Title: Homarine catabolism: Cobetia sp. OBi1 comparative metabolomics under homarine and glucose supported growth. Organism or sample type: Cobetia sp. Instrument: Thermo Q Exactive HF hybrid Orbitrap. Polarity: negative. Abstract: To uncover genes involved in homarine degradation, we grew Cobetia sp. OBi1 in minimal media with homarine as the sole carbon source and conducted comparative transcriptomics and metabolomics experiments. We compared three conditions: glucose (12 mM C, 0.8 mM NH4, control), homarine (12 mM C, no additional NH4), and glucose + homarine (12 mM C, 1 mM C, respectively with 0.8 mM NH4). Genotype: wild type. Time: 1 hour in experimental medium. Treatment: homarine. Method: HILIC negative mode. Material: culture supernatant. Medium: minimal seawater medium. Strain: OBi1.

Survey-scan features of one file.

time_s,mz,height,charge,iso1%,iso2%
667,163.062,2.3e5,-,-,-
667,130.040,2.0e5,-,-,-
667,66.009,2.0e5,-,-,-
667,81.045,1.9e5,-,-,-
667,95.024,1.9e5,-,-,-
667,110.035,1.7e5,-,-,-
667,122.035,1.7e5,-,-,-
667,138.067,1.7e5,-,-,-
667,124.051,1.6e5,-,-,-
667,107.024,1.6e5,-,-,-
667,111.055,1.5e5,-,-,-
667,147.067,1.5e5,-,-,-
667,108.019,1.4e5,-,-,-
667,97.040,1.2e5,-,-,-
667,162.067,1.2e5,-,-,-
667,96.056,1.0e5,-,-,-
667,172.062,1.0e5,-,-,-
667,134.072,8.4e4,-,-,-
667,125.035,8.3e4,-,-,-
667,202.073,7.1e4,-,-,-
667,116.024,7.0e4,-,-,-
667,184.063,7.0e4,-,-,-
667,119.024,5.9e4,-,-,-
667,161.083,5.8e4,-,-,-
667,185.083,5.7e4,-,-,-
667,165.078,5.0e4,-,-,-
668,150.067,2.1e5,-,-,-
668,186.078,1.5e5,-,-,-
668,67.029,8.6e4,-,-,-
668,160.051,5.4e4,-,-,-
669,147.030,7.2e4,-,-,-
670,350.045,1.0e5,-,-,-
670,133.040,7.0e4,-,-,-
670,146.035,5.2e4,-,-,-
670,173.045,1.7e5,-,-,-
670,203.489,9.2e4,-,-,-
671,71.013,6.7e4,-,-,-
671,413.004,5.1e4,-,-,-
672,391.022,1.3e5,-,-,-
672,87.019,8.6e4,-,-,-
672,248.080,7.6e4,-,-,-
673,373.024,9.9e4,-,-,-
673,473.284,6.0e4,-,-,-
674,133.051,1.7e5,-,-,-
674,144.056,1.2e5,-,-,-
674,225.089,8.3e4,-,-,-
674,158.047,6.0e4,-,-,-
674,89.013,5.5e4,-,-,-
675,121.051,2.9e5,-,-,-
675,105.045,2.0e5,-,-,-
675,157.051,1.8e5,-,-,-
675,90.009,1.1e5,-,-,-
675,139.032,1.1e5,-,-,-
675,160.051,8.6e4,-,-,-
675,187.062,8.1e4,-,-,-
675,202.073,7.5e4,-,-,-
675,135.056,7.5e4,-,-,-
675,173.083,7.2e4,-,-,-
675,190.073,7.1e4,-,-,-
675,200.094,6.3e4,-,-,-
675,116.025,6.2e4,-,-,-
675,216.089,5.6e4,-,-,-
676,61.003,1.3e5,-,-,-
676,145.967,9.4e4,-,-,-
677,129.030,5.9e4,-,-,-
678,120.056,3.2e5,-,-,-
678,171.067,2.5e5,-,-,-
678,149.046,9.8e4,-,-,-
678,119.061,4.9e4,-,-,-
681,161.045,2.9e5,-,-,-
681,242.997,1.4e5,-,-,-
681,151.986,8.8e4,-,-,-
682,215.067,2.0e5,-,-,-
683,155.017,6.2e4,-,-,-
684,137.940,2.2e5,-,-,-
685,63.991,6.3e4,-,-,-
686,66.009,2.3e5,-,-,-
686,159.067,2.1e5,-,-,-
686,90.009,2.0e5,-,-,-
686,134.035,1.9e5,-,-,-
686,108.019,1.5e5,-,-,-
686,93.008,1.4e5,-,-,-
686,189.078,1.2e5,-,-,-
686,200.997,6.2e4,-,-,-
687,120.056,2.4e5,-,-,-
687,131.036,2.2e5,-,-,-
687,249.977,2.0e5,-,-,-
687,118.040,1.8e5,-,-,-
687,91.021,1.7e5,-,-,-
687,137.024,8.5e4,-,-,-
687,120.994,8.1e4,-,-,-
687,259.074,8.0e4,-,-,-
687,172.062,7.0e4,-,-,-
687,71.013,6.6e4,-,-,-
687,174.974,6.0e4,-,-,-
687,170.028,4.9e4,-,-,-
688,212.018,5.8e4,-,-,-
688,337.907,5.1e4,-,-,-
688,156.056,4.8e4,-,-,-
689,67.029,7.4e4,-,-,-
